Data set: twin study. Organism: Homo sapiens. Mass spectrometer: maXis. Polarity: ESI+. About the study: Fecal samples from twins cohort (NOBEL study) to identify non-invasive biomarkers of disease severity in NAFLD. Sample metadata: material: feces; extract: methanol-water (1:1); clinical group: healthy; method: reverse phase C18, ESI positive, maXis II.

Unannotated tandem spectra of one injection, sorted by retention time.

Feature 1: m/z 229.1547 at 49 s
short [up to 5%]: m/z 197.0732	118.1415
medium [5 to 25%]: m/z 219.0262	217.1058	212.0614	211.1041	196.0860	183.1032	182.0951	174.0836	156.0746	134.0541	132.0248	117.0797	94.0626	88.0387
tall [over 25%]: m/z 229.1521	116.0714	86.0949

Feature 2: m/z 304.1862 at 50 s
medium [5 to 25%]: m/z 286.1836	286.1171	285.0950	274.1174	260.1323	228.0393	209.0951	204.1200	199.0685	185.1672	183.0996	160.1178	153.0738	141.0968	132.0976	118.0889	114.0906	93.0456	86.0958	85.0298
tall [over 25%]: m/z 187.1092	159.1137

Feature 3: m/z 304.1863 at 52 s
medium [5 to 25%]: m/z 288.1258	279.0685	268.9470	240.1323	231.1121	213.1701	211.1340	208.0752	194.0843	192.0384	191.0632	188.1153	173.0569	163.0739	159.0759	155.0240	154.0244	144.0789	118.0836
tall [over 25%]: m/z 187.1064	159.1127	86.0971

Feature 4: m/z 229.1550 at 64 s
short [up to 5%]: m/z 195.1388	181.9506	181.0403	136.0697	123.0358	117.0712	87.8736
medium [5 to 25%]: m/z 215.1353	206.1222	193.8011	181.0976	173.1080	170.0884	156.0826	146.0799	118.0775
tall [over 25%]: m/z 229.1524	116.0721	86.0974

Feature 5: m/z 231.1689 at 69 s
medium [5 to 25%]: m/z 224.1703	215.1312	214.0848	209.1318	205.0318	204.0724	199.0999	187.1493	174.1428	172.0964	159.9676	138.0531	134.9990	132.1030	132.0793	130.0890	117.0643	101.0436	86.0965
tall [over 25%]: m/z 231.1698	229.1597	173.1315

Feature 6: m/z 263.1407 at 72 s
short [up to 5%]: m/z 221.1887	215.1390	176.0935	166.0795	147.0740	136.0795	110.0699	81.0415
medium [5 to 25%]: m/z 247.0768	236.1434	231.0624	217.1305	181.0824	177.0084	162.0512	150.0563	148.0796	122.0725	107.0474	86.0992	84.0815
tall [over 25%]: m/z 263.1390

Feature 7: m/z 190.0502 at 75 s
short [up to 5%]: m/z 144.0462
medium [5 to 25%]: m/z 183.0931	178.1180	168.9733	166.0637	162.0547	144.0786	139.0183	81.0721
tall [over 25%]: m/z 190.0482

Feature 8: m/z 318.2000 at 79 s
medium [5 to 25%]: m/z 316.2068	252.0457	246.0876	230.1523	229.1184	221.1311	218.0379	211.0273	203.0621	185.0957	177.0295	174.1307	173.0805	169.0870	166.0829	159.0774	157.0943	122.0649
tall [over 25%]: m/z 229.1629	219.1355	201.1249	173.1282

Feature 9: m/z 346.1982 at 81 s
medium [5 to 25%]: m/z 344.6892	344.1715	343.1957	328.2241	328.1897	276.0128	266.2628	247.1285	236.0461	230.1258	215.1384	202.1303	201.0492	174.0852	118.0849	102.0580	86.0940	84.0797
tall [over 25%]: m/z 229.1199	227.1733	201.1249	199.1787

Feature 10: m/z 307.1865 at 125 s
short [up to 5%]: m/z 307.1866	286.0960	143.1184
medium [5 to 25%]: m/z 296.6731	289.1173	255.1431	254.1567	229.1520	200.1826	199.1801	185.1013	176.0817	175.1165	146.9811	140.0834	123.0771	114.1082	102.0524	87.1013
tall [over 25%]: m/z 273.1762	272.1728	86.0944

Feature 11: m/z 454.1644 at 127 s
short [up to 5%]: m/z 452.2561	452.1974	451.1595	443.9066	439.5302	435.8973	432.1653	425.2206	415.1436	414.8827	376.9161	343.2045	262.0849	86.0837
medium [5 to 25%]: m/z 371.1286	245.1103	231.1193	167.0852	123.0775	122.0701
tall [over 25%]: m/z 454.1659	230.1102

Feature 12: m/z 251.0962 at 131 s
medium [5 to 25%]: m/z 233.0834	224.0734	220.0800	219.0547	210.0728	206.1480	192.0558	183.0641	179.0842	179.0502	158.0819	151.0328	146.1007	137.0616	133.0337	122.0590	119.0655	118.0658	87.0973	84.0817
tall [over 25%]: m/z 251.0951	204.1386
